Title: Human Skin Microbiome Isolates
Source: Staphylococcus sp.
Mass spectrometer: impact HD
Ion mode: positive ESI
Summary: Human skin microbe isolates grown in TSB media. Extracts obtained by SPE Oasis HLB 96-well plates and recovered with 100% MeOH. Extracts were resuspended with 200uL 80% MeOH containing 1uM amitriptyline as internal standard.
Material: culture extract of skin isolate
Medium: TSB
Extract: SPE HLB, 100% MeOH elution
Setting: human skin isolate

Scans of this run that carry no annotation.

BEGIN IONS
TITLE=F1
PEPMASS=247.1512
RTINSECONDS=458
98.029 41
107.031 101
124.060 999
148.063 265
154.051 45
165.091 91
END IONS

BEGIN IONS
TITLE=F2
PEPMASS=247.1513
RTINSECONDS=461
107.030 55
124.059 999
125.061 62
148.062 282
154.049 45
165.091 107
END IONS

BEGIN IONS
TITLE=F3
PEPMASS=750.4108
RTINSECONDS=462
198.955 56
709.380 999
710.385 519
711.381 494
712.386 186
713.386 59
END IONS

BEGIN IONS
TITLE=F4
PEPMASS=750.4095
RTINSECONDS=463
198.955 63
693.349 50
709.381 999
710.386 516
711.382 510
712.384 231
END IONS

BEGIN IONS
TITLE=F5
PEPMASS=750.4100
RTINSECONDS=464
198.955 51
709.383 999
710.386 589
711.380 642
712.383 203
713.388 45
END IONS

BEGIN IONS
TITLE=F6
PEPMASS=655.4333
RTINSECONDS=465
443.289 49
445.266 210
446.270 88
460.292 878
461.296 272
462.297 74
655.435 999
END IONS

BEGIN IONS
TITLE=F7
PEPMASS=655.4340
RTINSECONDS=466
417.235 39
445.267 412
446.268 114
460.290 958
461.293 353
462.296 46
655.433 999
END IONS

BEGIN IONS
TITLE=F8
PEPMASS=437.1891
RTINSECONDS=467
229.139 50
267.098 85
303.103 54
435.207 102
437.187 999
END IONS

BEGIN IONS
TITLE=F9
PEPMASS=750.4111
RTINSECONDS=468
709.383 999
710.385 520
711.382 526
712.387 266
END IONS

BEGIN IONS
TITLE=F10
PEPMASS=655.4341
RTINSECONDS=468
255.118 59
445.268 358
446.267 83
460.289 843
461.297 313
462.300 40
655.433 999
END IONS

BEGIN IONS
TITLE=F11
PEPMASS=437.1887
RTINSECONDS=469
70.029 52
267.098 55
435.247 64
437.188 999
END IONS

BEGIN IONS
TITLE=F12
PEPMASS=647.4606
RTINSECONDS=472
115.056 38
147.090 67
189.143 34
194.979 31
235.038 32
268.966 31
291.100 81
347.169 198
348.176 32
385.219 31
441.288 183
442.292 74
591.392 37
608.421 182
609.427 32
610.423 31
645.310 45
645.554 36
647.461 999
END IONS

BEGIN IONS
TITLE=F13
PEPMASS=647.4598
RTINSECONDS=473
147.091 87
189.142 64
194.980 35
291.102 97
347.167 195
348.172 64
385.216 51
403.237 30
441.290 201
442.287 59
479.277 29
591.388 27
592.405 28
608.420 174
609.426 69
645.356 32
645.516 32
647.462 999
END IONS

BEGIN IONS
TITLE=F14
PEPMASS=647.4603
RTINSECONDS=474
107.937 37
147.092 72
148.094 41
189.141 58
194.985 37
273.092 33
291.106 128
347.168 247
348.168 78
385.222 35
403.235 73
423.194 35
441.286 196
442.291 113
453.387 32
479.220 34
591.401 32
608.419 231
609.426 58
645.363 34
645.448 30
645.498 60
645.555 53
647.460 999
END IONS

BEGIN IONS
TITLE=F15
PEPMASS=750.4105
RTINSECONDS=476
709.382 999
710.385 578
711.383 589
712.388 241
END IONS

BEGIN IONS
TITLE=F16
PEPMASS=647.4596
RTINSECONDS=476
147.090 27
189.145 39
291.103 66
347.165 177
385.222 40
403.237 21
404.234 22
441.287 170
442.294 26
591.396 38
608.419 118
609.423 38
647.457 999
END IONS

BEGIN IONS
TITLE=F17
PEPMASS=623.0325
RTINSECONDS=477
269.924 45
287.935 44
289.930 75
290.913 45
291.928 51
311.937 52
329.945 63
331.944 118
349.955 45
351.950 52
352.937 45
353.949 51
393.964 242
395.963 49
411.975 52
413.971 169
415.967 146
455.982 186
457.976 54
475.991 226
477.986 373
478.988 49
540.004 999
541.007 107
558.015 339
623.031 749
END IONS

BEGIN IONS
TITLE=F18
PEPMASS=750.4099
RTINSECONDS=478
709.383 999
710.387 486
711.381 494
712.385 207
END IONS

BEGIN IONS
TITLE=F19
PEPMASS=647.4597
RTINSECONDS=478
147.091 66
158.943 24
194.984 36
235.049 30
291.100 66
329.150 30
347.166 194
403.237 22
423.203 29
441.286 218
442.294 56
591.397 59
592.406 22
608.424 44
609.423 31
647.460 999
END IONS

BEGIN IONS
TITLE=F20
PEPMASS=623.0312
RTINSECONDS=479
125.965 50
269.925 40
289.930 51
291.927 50
331.944 123
351.951 124
352.934 43
353.948 53
373.959 51
391.970 52
393.963 255
395.961 43
413.971 167
415.965 155
455.983 254
457.978 81
475.988 240
477.986 369
478.984 52
540.004 999
541.007 68
558.016 331
623.032 733
END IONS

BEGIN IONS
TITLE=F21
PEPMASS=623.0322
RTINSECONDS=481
245.920 45
269.925 41
287.935 40
289.931 60
290.914 46
291.926 51
311.937 42
331.944 127
333.938 41
351.951 81
353.947 46
373.956 69
393.964 229
413.970 150
415.965 146
455.981 225
457.977 79
475.989 257
477.986 368
478.979 42
540.003 999
541.007 97
558.015 280
623.031 823
END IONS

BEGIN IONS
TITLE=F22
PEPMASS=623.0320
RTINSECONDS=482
125.964 44
269.923 49
289.931 105
291.924 42
331.943 87
333.941 44
351.953 68
353.944 66
393.964 198
413.970 148
415.968 100
455.983 240
457.981 49
475.989 237
477.985 353
540.004 999
541.007 119
558.014 319
623.031 785
END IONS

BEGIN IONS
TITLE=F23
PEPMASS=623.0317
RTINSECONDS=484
269.923 54
287.935 52
289.932 87
291.928 63
311.935 44
329.947 47
331.942 121
351.951 72
373.957 53
393.963 261
413.970 154
415.968 129
455.981 204
457.976 60
475.990 283
477.985 408
540.004 999
541.004 69
558.014 287
623.032 770
END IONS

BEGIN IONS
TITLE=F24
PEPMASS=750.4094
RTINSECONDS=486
709.382 999
710.385 539
711.381 574
712.384 211
END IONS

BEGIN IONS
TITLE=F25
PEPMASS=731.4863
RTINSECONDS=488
158.940 57
176.967 49
194.983 999
437.186 55
497.272 76
498.284 55
537.482 164
538.482 88
687.444 67
731.488 125
END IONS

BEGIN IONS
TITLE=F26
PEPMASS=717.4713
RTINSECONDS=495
176.971 55
194.984 999
226.934 61
401.204 86
523.465 201
717.467 128
END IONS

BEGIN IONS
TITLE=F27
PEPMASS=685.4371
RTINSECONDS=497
685.437 999
END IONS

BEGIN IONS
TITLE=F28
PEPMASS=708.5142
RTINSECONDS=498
439.195 94
440.204 74
495.262 999
496.270 221
497.275 66
551.327 850
552.330 315
553.340 54
607.391 689
608.393 274
609.398 87
663.449 434
664.461 238
665.457 69
END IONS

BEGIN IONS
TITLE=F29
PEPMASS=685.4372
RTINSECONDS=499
685.437 999
END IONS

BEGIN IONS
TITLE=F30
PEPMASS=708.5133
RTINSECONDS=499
383.133 64
439.202 186
440.207 65
495.262 981
496.267 229
497.266 48
537.483 57
551.326 930
552.331 521
553.332 45
607.390 999
608.394 497
609.398 102
663.457 682
664.458 270
665.471 80
END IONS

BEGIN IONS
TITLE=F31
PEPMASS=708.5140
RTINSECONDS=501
439.196 176
495.264 999
496.267 284
537.489 52
551.327 849
552.332 360
553.334 108
607.391 873
608.391 382
609.401 88
663.454 531
664.454 326
665.463 100
END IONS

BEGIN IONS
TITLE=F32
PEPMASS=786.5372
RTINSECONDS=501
105.039 262
122.068 144
123.069 81
124.059 999
125.044 49
163.050 47
194.983 49
226.937 76
437.188 50
495.260 214
496.270 117
551.327 335
552.329 190
607.389 482
608.394 278
609.395 63
663.457 176
664.453 215
783.182 80
784.123 97
END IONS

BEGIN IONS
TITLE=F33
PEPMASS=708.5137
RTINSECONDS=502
439.196 161
440.202 73
495.262 897
496.267 277
497.266 54
551.326 999
552.331 390
553.330 93
607.391 815
608.395 418
609.398 102
663.454 599
664.457 360
665.467 85
END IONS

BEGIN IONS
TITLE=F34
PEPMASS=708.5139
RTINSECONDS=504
439.197 119
495.264 999
496.267 260
497.272 70
551.328 909
552.331 365
553.333 78
607.392 870
608.396 429
609.398 85
663.456 560
664.457 328
665.461 68
END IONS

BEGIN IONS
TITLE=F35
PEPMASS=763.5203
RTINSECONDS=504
101.040 999
102.097 177
495.265 76
551.325 167
607.383 50
608.397 53
END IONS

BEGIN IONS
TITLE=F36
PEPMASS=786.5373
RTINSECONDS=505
105.040 148
122.068 236
123.067 51
124.059 999
125.058 83
495.263 248
496.267 76
551.323 346
552.334 98
607.388 340
608.396 109
609.402 44
663.455 304
664.458 111
665.458 48
END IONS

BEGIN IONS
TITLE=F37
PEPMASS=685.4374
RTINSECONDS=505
685.437 999
END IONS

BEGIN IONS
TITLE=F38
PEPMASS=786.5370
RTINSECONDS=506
105.041 152
122.068 207
123.067 55
124.059 999
125.060 76
184.053 56
439.201 57
495.264 338
496.267 72
497.258 41
551.326 320
552.334 136
553.335 50
607.389 381
608.393 204
609.399 69
663.457 284
664.455 180
END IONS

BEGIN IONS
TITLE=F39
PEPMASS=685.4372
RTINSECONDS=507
685.437 999
END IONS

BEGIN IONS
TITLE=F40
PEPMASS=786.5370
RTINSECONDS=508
105.040 155
122.069 191
124.059 999
125.061 95
495.263 231
496.271 74
551.328 267
552.327 97
607.391 281
608.394 116
609.398 49
663.452 219
664.455 117
END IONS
